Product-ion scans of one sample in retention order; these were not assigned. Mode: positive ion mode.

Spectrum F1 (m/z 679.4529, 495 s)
DOMINANT, > 50 %	193.0846	221.0782	239.0918	679.4538
MAJOR, 20–50 %	121.0995	149.0996	237.0750	240.0957	338.3448	677.4418

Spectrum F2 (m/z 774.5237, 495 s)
DOMINANT, > 50 %	334.1650	714.4945	772.4968
MAJOR, 20–50 %	219.1757	249.1137	260.1626	277.1078	288.1579	295.1190	715.4957

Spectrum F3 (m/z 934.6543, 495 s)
DOMINANT, > 50 %	219.1738	415.1763	471.2380	527.3024
MAJOR, 20–50 %	149.0602	581.2376	583.3576	620.2950	637.3047	638.3116

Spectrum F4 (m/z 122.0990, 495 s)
DOMINANT, > 50 %	105.0606	106.0664	107.0729	122.0967
MAJOR, 20–50 %	93.0541

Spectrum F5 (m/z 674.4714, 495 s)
DOMINANT, > 50 %	239.0927	294.1349	335.2190	338.3408	421.2563	422.2678	477.3162	674.4626
MAJOR, 20–50 %	279.1594	339.3417

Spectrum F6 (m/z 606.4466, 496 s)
DOMINANT, > 50 %	322.1645
MAJOR, 20–50 %	276.1589	304.1544
MINOR, 5–20 %	175.1089	234.1527	235.1371	258.1458	323.1674	388.2890	434.2931

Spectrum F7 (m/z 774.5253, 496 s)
DOMINANT, > 50 %	219.1732	231.1015	260.1620	270.1526	306.1718	334.1678	602.3728	654.4785	714.4965	772.4940

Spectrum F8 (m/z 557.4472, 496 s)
DOMINANT, > 50 %	135.1174	145.0903	155.0770	201.1518	284.8109	333.1594	473.3453	520.2985	554.8901	555.3591

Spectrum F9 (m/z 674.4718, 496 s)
DOMINANT, > 50 %	335.2185
MAJOR, 20–50 %	195.1648	293.1712	294.1395	336.2228	338.3387	391.2802	421.2548	477.3253	671.4436

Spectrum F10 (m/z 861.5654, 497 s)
DOMINANT, > 50 %	415.1783	688.4363	741.5027	744.4584	859.0637	861.5558
MAJOR, 20–50 %	270.1517	378.1841	471.2357	800.5159

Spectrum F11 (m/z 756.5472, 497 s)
DOMINANT, > 50 %	756.5412
MAJOR, 20–50 %	274.1465	281.0345	302.1337	320.1505	463.3029	472.2633	473.2790	585.3953	696.5143

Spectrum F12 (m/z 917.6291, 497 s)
DOMINANT, > 50 %	222.9183	310.1703	366.1562	415.1780	491.3139	525.3453	527.3049	542.3827	789.9975	862.5557

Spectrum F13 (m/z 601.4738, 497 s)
DOMINANT, > 50 %	322.1646
MAJOR, 20–50 %	70.9693	147.0941	191.1182	232.1586	276.1582	304.1613	328.1560	421.2586	434.2851

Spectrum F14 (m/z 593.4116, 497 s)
DOMINANT, > 50 %	195.0651	213.0750	591.3813
MAJOR, 20–50 %	149.0589	167.0712	367.1348	421.2585	479.2571	481.2760	533.3826

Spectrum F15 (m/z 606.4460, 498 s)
DOMINANT, > 50 %	276.1597	322.1659
MAJOR, 20–50 %	304.1536	323.1662	434.2891
MINOR, 5–20 %	176.1099	189.1270	258.1517	277.1649	493.2599

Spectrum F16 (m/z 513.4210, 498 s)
DOMINANT, > 50 %	511.3894
MAJOR, 20–50 %	124.0789	134.1060	180.8806	241.1846	300.1540	370.4302	423.2026	511.4266	511.8167

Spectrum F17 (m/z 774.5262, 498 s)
DOMINANT, > 50 %	215.1191	219.1773	220.1801	260.1643	277.1076	295.1181	334.1611	542.3481	714.4962	772.5020

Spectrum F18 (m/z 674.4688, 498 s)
DOMINANT, > 50 %	153.0517	250.1401	293.1723	294.1269	335.2175	338.3495	339.3500	421.2533	630.3831	672.4753

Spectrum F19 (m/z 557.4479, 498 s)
DOMINANT, > 50 %	107.0797	109.0618	138.8373	150.1391	157.0975	177.1605	183.1253	227.0260	330.0847	555.4208

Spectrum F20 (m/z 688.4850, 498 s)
DOMINANT, > 50 %	205.0855	251.0909	631.4185
MAJOR, 20–50 %	233.0814	579.3127	686.4559
MINOR, 5–20 %	223.0945	325.1650	576.3364	632.4172

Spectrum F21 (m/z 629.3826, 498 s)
DOMINANT, > 50 %	129.9894	208.1472	250.1372	322.1739	389.2495	444.9375	519.3184	568.6788	588.4205	627.8819

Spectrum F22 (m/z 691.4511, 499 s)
DOMINANT, > 50 %	205.0861	251.0917
MAJOR, 20–50 %	187.0750	206.0898	223.0953	233.0790	252.0935	269.1017	519.2890	631.4163

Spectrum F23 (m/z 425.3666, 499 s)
DOMINANT, > 50 %	425.3613
MINOR, 5–20 %	79.9772	83.9683	100.8944	122.1005	228.8170	246.1151	254.9989	307.1180	412.2042

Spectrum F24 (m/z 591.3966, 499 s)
DOMINANT, > 50 %	165.0571	193.0491	193.1212	211.0573	213.0744	307.1165	419.2355	479.2577	533.3882	589.4167

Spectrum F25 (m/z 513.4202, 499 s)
DOMINANT, > 50 %	513.4131
MAJOR, 20–50 %	511.3039	511.4051
MINOR, 5–20 %	226.9482	230.1496	245.0764	322.7710	323.2897	342.7185	511.2544

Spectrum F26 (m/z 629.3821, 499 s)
DOMINANT, > 50 %	124.0391	220.9734	224.1445	305.8915	463.2996	506.1013	513.3807	543.3663	573.0828	577.5176

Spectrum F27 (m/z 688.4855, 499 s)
DOMINANT, > 50 %	205.0854	251.0927	631.4190	688.4765
MAJOR, 20–50 %	177.0910	187.0758	233.0804	269.1018	519.2936	686.4561

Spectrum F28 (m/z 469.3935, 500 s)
DOMINANT, > 50 %	107.0818	166.9798	186.0919	197.9721	226.1423	254.1668	340.2616	442.4559	450.3038	466.5374

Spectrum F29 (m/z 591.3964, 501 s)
DOMINANT, > 50 %	211.0631	531.3611	591.3878
MAJOR, 20–50 %	165.0567	193.0471	419.2359	420.2339	479.2618	532.3636	589.4327

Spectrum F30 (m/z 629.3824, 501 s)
DOMINANT, > 50 %	99.0675	128.8461	295.0453	360.0241	384.1617	388.2569	390.2713	432.2232	497.2924	544.3439

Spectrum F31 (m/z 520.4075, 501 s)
DOMINANT, > 50 %	250.1430
MAJOR, 20–50 %	149.0969	191.1060	208.1339	251.1460	278.1408	296.1501
MINOR, 5–20 %	163.1113	408.2756	517.3723

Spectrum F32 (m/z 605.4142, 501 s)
DOMINANT, > 50 %	151.0750	179.0719	225.0800	322.1645	383.1360	433.2546	439.2141	493.2749	495.2686	545.3851

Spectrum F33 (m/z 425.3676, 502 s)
DOMINANT, > 50 %	423.3275
MAJOR, 20–50 %	407.2918
MINOR, 5–20 %	365.2469	377.2480	391.2600	392.2692	393.2796	394.2831	408.2930	409.3214

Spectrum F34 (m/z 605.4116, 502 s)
DOMINANT, > 50 %	493.2781
MAJOR, 20–50 %	179.0719	197.0777	207.0632	225.0746	381.1494	494.2777	495.2675	545.3820
MINOR, 5–20 %	321.1304

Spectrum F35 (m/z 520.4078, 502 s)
DOMINANT, > 50 %	250.1458	278.1399
MAJOR, 20–50 %	149.0987	191.1042	208.1331	232.1359	251.1454	296.1491	408.2709	520.4002

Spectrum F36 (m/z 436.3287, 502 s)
DOMINANT, > 50 %	380.2569
MAJOR, 20–50 %	351.2150	364.2244	381.2622	382.2632	406.2751	420.2882	421.2937
MINOR, 5–20 %	184.8863	324.2022

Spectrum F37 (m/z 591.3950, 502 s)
DOMINANT, > 50 %	211.0630	419.2436	531.3666	589.4042	591.3931
MAJOR, 20–50 %	122.9619	163.1519	213.0808	479.2558	532.3657

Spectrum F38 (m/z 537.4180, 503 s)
DOMINANT, > 50 %	160.0450	192.1433	228.0289	255.1514	281.2386	308.7910	318.7893	381.8037	414.2028	535.3100

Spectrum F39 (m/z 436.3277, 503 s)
DOMINANT, > 50 %	380.2556	420.2862
MAJOR, 20–50 %	381.2604	406.2751
MINOR, 5–20 %	350.2199	351.2148	364.2254	365.2290	407.2890	421.2930

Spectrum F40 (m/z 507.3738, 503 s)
DOMINANT, > 50 %	505.3369
MAJOR, 20–50 %	168.0717	217.1847	282.0932	371.2463	395.2400	396.2423	438.9456	469.3696	504.8430

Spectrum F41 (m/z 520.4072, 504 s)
DOMINANT, > 50 %	250.1424
MAJOR, 20–50 %	149.0948	190.1231	191.1056	232.1315	296.1495
MINOR, 5–20 %	251.1475	278.1395	297.1465	408.2658

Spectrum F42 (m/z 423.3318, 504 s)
DOMINANT, > 50 %	407.2810	423.3255
MAJOR, 20–50 %	265.1405	366.2393	408.2966	409.2912
MINOR, 5–20 %	169.0977	226.1300	290.2849	309.1124

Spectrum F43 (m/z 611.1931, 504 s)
DOMINANT, > 50 %	266.9973	285.0099	355.0663	400.9914	609.4114
MAJOR, 20–50 %	149.0446	221.0825	281.0485	286.0070	608.4141

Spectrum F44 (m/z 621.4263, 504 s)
DOMINANT, > 50 %	122.0937	582.3863	618.3632	619.4157
MAJOR, 20–50 %	250.1810	291.1163	379.7308	389.7598	412.1550	618.4316

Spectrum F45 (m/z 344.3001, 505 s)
DOMINANT, > 50 %	328.2623	329.2676
MINOR, 5–20 %	174.0911	202.1223	230.1552	232.1672	258.1838	259.1968	314.2484	330.2722

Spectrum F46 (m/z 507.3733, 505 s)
DOMINANT, > 50 %	505.3274
MAJOR, 20–50 %	158.9586	159.1168	187.1626	215.1069	259.1145	280.0941	319.2256	463.2917	467.3202

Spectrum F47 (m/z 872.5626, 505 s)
DOMINANT, > 50 %	872.5522
MAJOR, 20–50 %	226.9505	308.1649	326.1745	336.1748	344.1850	372.1823	390.1904	814.5543	870.5510

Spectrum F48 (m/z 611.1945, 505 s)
DOMINANT, > 50 %	221.0824	239.0922	267.0008	285.0125	299.0600	355.0679	356.0710	418.9955
MAJOR, 20–50 %	147.0683	400.9765

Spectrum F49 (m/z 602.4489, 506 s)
DOMINANT, > 50 %	225.0757
MAJOR, 20–50 %	161.0585	179.0699	207.0648	433.2553	545.3789
MINOR, 5–20 %	133.0650	490.3113	493.2757	600.4215

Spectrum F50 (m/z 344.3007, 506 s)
DOMINANT, > 50 %	328.2630
MAJOR, 20–50 %	258.1832	329.2677
MINOR, 5–20 %	135.1103	146.0651	149.8708	202.1193	297.8582	314.2466	315.2499

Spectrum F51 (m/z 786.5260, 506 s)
DOMINANT, > 50 %	254.1546	282.1540	300.1603	318.1685	346.1652
MAJOR, 20–50 %	328.1530	442.2200	554.3392	726.4743	727.5180

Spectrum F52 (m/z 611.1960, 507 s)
DOMINANT, > 50 %	147.0648	221.0836	267.0009	285.0085	355.0674	357.0680
MAJOR, 20–50 %	268.9847	299.0577	416.0349	608.4078

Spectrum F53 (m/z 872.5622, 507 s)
DOMINANT, > 50 %	281.1513	326.1721	328.1805	372.1854	390.1931	391.2034	812.5186	813.5334	813.5765	814.5495

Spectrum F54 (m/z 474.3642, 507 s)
DOMINANT, > 50 %	160.1122	288.2293
MAJOR, 20–50 %	107.0899	161.1132	188.1062	222.1140	250.1082	289.2451	362.2308	363.2352

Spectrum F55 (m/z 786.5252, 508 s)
DOMINANT, > 50 %	254.1531	300.1581	346.1644
MAJOR, 20–50 %	256.1707	272.1645	282.1484	554.3462	614.3674	615.3558	726.4880

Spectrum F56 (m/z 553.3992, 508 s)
DOMINANT, > 50 %	326.9136	369.1970	550.6283	551.3614	551.4112
MAJOR, 20–50 %	81.0683	129.9915	154.0564	474.9094	492.3286

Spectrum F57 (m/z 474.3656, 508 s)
DOMINANT, > 50 %	204.1039	206.1104	233.1055	288.2309	362.2310
MAJOR, 20–50 %	160.1181	185.1019	250.1044	271.2223	471.3249

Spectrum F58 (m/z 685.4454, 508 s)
DOMINANT, > 50 %	685.4364
MAJOR, 20–50 %	174.1401	223.0937	244.1377	306.1274	407.2511	519.3649	530.2509	683.4222	683.4773

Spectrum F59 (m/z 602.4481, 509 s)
DOMINANT, > 50 %	207.0644	225.0753	490.3114	493.2795
MAJOR, 20–50 %	107.0844	295.1317	312.0789	327.1022	378.1822	600.4189

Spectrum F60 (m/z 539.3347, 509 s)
DOMINANT, > 50 %	497.2786
MAJOR, 20–50 %	441.2124	498.2796
MINOR, 5–20 %	129.9851	442.2191	443.2265	499.2769	500.2763	537.4009	539.3284

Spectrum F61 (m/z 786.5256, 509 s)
DOMINANT, > 50 %	272.1627	346.1612	442.2200	614.3635	726.4921
MAJOR, 20–50 %	254.1560	300.1585	318.1665	328.1548	666.4657

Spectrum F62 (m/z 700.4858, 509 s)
DOMINANT, > 50 %	274.1424	320.1488	528.3309
MAJOR, 20–50 %	165.0541	256.1361	302.1373	416.2060	588.3510	640.4569	641.4544

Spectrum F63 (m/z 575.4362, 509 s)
DOMINANT, > 50 %	351.1864	463.3033	464.3039
MAJOR, 20–50 %	149.0994	207.0057	240.0606	307.1086	363.1707	364.1857	573.4493

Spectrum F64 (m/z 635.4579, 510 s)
DOMINANT, > 50 %	122.0984	523.3264	633.4315
MAJOR, 20–50 %	226.9497	307.1174	393.1801	505.3127	521.3192	632.4477	633.2388

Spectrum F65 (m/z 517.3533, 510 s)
DOMINANT, > 50 %	251.0478	307.1068	363.1702	407.2419
MAJOR, 20–50 %	179.1074	252.0512	364.1708	384.3717	408.2529	515.3534

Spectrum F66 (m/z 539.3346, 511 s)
DOMINANT, > 50 %	497.2767
MAJOR, 20–50 %	441.2128	498.2718
MINOR, 5–20 %	129.9909	150.0682	184.8878	280.9776	409.3352	496.0581	537.4308

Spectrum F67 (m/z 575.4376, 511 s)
DOMINANT, > 50 %	351.1760	463.3030	464.2976	464.5266	573.3995	573.4271
MAJOR, 20–50 %	123.0963	185.8879	307.1243	532.3335

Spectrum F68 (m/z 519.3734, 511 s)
DOMINANT, > 50 %	407.2401
MAJOR, 20–50 %	408.2386
MINOR, 5–20 %	193.0599	211.0687	295.1127	363.1754	409.2550	477.5280	517.3666	517.4135

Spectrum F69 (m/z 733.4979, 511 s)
DOMINANT, > 50 %	561.3366	673.4703
MAJOR, 20–50 %	158.0992	205.0837	233.0874	509.2211	611.3786	612.9149	706.7932	715.1408

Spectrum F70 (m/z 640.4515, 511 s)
DOMINANT, > 50 %	129.9860	186.9368	250.1840	283.2661	308.1086	311.8510	421.2634	575.4271	582.0977	638.7496

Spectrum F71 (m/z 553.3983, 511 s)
DOMINANT, > 50 %	313.1877	551.3684
MAJOR, 20–50 %	54.0118	107.0775	165.0893	181.0570	422.3139	465.2475	495.2428	550.6183

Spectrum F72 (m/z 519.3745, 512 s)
DOMINANT, > 50 %	407.2394
MAJOR, 20–50 %	408.2458
MINOR, 5–20 %	291.1161	295.1148	296.1159	409.2421	477.3048	517.3760
TRACE, ≤ 5 %	293.1401	408.0517

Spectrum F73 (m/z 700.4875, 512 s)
DOMINANT, > 50 %	320.1465	528.3312	640.4511
MAJOR, 20–50 %	228.1370	246.1490	256.1346	274.1409	416.2066	588.3478	641.4581

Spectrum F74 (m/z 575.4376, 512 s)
DOMINANT, > 50 %	463.3002
MAJOR, 20–50 %	291.2859	351.1760	485.1389	543.1842	561.4064	573.4119
MINOR, 5–20 %	147.0843	477.2715	510.4031

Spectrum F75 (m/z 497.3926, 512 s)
DOMINANT, > 50 %	181.0515
MAJOR, 20–50 %	109.0693	153.0547	495.3406
MINOR, 5–20 %	123.1162	126.0641	149.9731	154.0628	183.0604	236.2122

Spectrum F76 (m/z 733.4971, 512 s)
DOMINANT, > 50 %	297.1005	410.2660	449.2104	475.2952	519.3517	561.3313	621.3685	669.9461	673.4517	699.9630

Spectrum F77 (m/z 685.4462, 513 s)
DOMINANT, > 50 %	519.3628
MAJOR, 20–50 %	264.1453	391.2644	514.2980	520.3726	591.9639	683.4363
MINOR, 5–20 %	226.9513	230.1068	683.3896

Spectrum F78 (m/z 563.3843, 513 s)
DOMINANT, > 50 %	563.3768
MAJOR, 20–50 %	261.1402	561.3860
MINOR, 5–20 %	109.1053	237.0357	248.1294	330.2795	331.1663	403.4134	554.8660

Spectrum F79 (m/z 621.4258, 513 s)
DOMINANT, > 50 %	621.4169
MAJOR, 20–50 %	65.9087	124.0841	151.0866	171.0807	197.1465	265.1565	618.4276	619.3990
MINOR, 5–20 %	235.0695

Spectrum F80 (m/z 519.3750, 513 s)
DOMINANT, > 50 %	407.2400
MAJOR, 20–50 %	408.2441
MINOR, 5–20 %	295.1154	517.3759

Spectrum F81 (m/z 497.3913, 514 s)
DOMINANT, > 50 %	109.0653	181.0495
MAJOR, 20–50 %	153.0563
MINOR, 5–20 %	125.0603	135.0550	181.8555	383.2198	453.3227	494.3893	495.3359

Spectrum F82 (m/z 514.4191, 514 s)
DOMINANT, > 50 %	181.0498
MAJOR, 20–50 %	109.0642	153.0560
MINOR, 5–20 %	107.0505	125.0563	154.0549	182.0516	199.0657	407.2395	514.4171

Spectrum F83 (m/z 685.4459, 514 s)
DOMINANT, > 50 %	519.3670	520.3665	683.4326
MAJOR, 20–50 %	133.0777	189.1150	297.1308	326.1731	379.2195	407.2294	609.7470

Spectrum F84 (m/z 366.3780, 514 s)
DOMINANT, > 50 %	120.0811	197.0993	207.1062	240.1534	266.2957	284.2932	285.3068
MAJOR, 20–50 %	144.1353	177.8845	325.7455

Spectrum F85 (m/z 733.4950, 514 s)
DOMINANT, > 50 %	733.4844
MAJOR, 20–50 %	449.2115	561.3381
MINOR, 5–20 %	261.0813	450.2176	562.3340	598.9341	623.3768	647.4026	673.4417

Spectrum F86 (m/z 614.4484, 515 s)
DOMINANT, > 50 %	390.1874	502.3120
MAJOR, 20–50 %	391.1844	503.3151
MINOR, 5–20 %	116.1081	134.0991	221.0502	372.1772	532.8444	612.9309

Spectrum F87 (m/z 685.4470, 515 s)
DOMINANT, > 50 %	135.0041	517.3248	634.7430	683.4305
MAJOR, 20–50 %	149.0438	243.1196	259.1504	273.1599	294.1194	402.9825

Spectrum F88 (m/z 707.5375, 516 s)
DOMINANT, > 50 %	122.0958
MAJOR, 20–50 %	474.3127	530.3743	531.3840
MINOR, 5–20 %	107.0717	123.0956	362.1853	418.2475	705.4822	705.4902

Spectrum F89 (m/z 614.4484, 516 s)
DOMINANT, > 50 %	502.3137
MAJOR, 20–50 %	390.1866	503.3151
MINOR, 5–20 %	316.1096	372.1748	391.1841	446.2500	504.3181	558.3907	612.9152

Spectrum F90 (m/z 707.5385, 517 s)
DOMINANT, > 50 %	122.0970
MAJOR, 20–50 %	123.0987	124.0861	418.2488	474.3157	530.3747	705.4434
MINOR, 5–20 %	362.1789	475.3128	704.5086

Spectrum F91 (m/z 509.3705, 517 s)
DOMINANT, > 50 %	122.0959	268.8382	274.8036	295.7290	397.2430	419.7864	427.3026	464.3770	506.3291
MAJOR, 20–50 %	399.2352

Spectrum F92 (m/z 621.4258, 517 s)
DOMINANT, > 50 %	181.0920	239.0864	239.1334	268.2054	508.3040	559.3950	579.3884	619.4077
MAJOR, 20–50 %	155.0561	168.1518

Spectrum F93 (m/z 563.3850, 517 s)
DOMINANT, > 50 %	158.9646	197.0712	226.9533	460.2773	561.3416	561.3965
MAJOR, 20–50 %	407.1239	475.4172	556.3114	560.4100

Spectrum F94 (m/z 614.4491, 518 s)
DOMINANT, > 50 %	390.1919	502.3114	503.3211
MINOR, 5–20 %	286.0117	316.1129	372.1704	391.1923	446.2523	558.3753	611.4196

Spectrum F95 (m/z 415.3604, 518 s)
DOMINANT, > 50 %	115.0553	136.0211	144.8099	146.1109	150.1318	269.9163	271.1799	311.1876	398.3888	413.2850

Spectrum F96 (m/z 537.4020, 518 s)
DOMINANT, > 50 %	150.1245	535.3003	537.3995
MAJOR, 20–50 %	64.9220	369.2242	371.1584	371.2082	373.1688	465.2826	493.3276

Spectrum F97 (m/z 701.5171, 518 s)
DOMINANT, > 50 %	701.5128
MAJOR, 20–50 %	256.1355	320.1388	459.3203	474.3078	488.2942	505.3220	513.9982	592.4009	699.4613

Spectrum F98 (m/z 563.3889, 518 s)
DOMINANT, > 50 %	226.9465	561.3616	561.3998
MAJOR, 20–50 %	155.0661	174.9370	204.1352	248.2897	345.2097	437.7708	533.8599

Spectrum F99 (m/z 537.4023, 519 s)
DOMINANT, > 50 %	537.3950
MAJOR, 20–50 %	127.0382	147.0797	184.8883	230.1011	296.2497	369.1176	369.2071	381.8128	488.3495

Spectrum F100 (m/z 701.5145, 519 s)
DOMINANT, > 50 %	701.5045
MAJOR, 20–50 %	226.9501	387.2495	459.3190	475.3160	589.3763	589.3844	591.3818	699.4758	699.9904

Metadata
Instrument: maXis
Dose: 10 µM
Extract: methanol
Run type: standard
Project: NIH Pharmacologically Active Library
Accession: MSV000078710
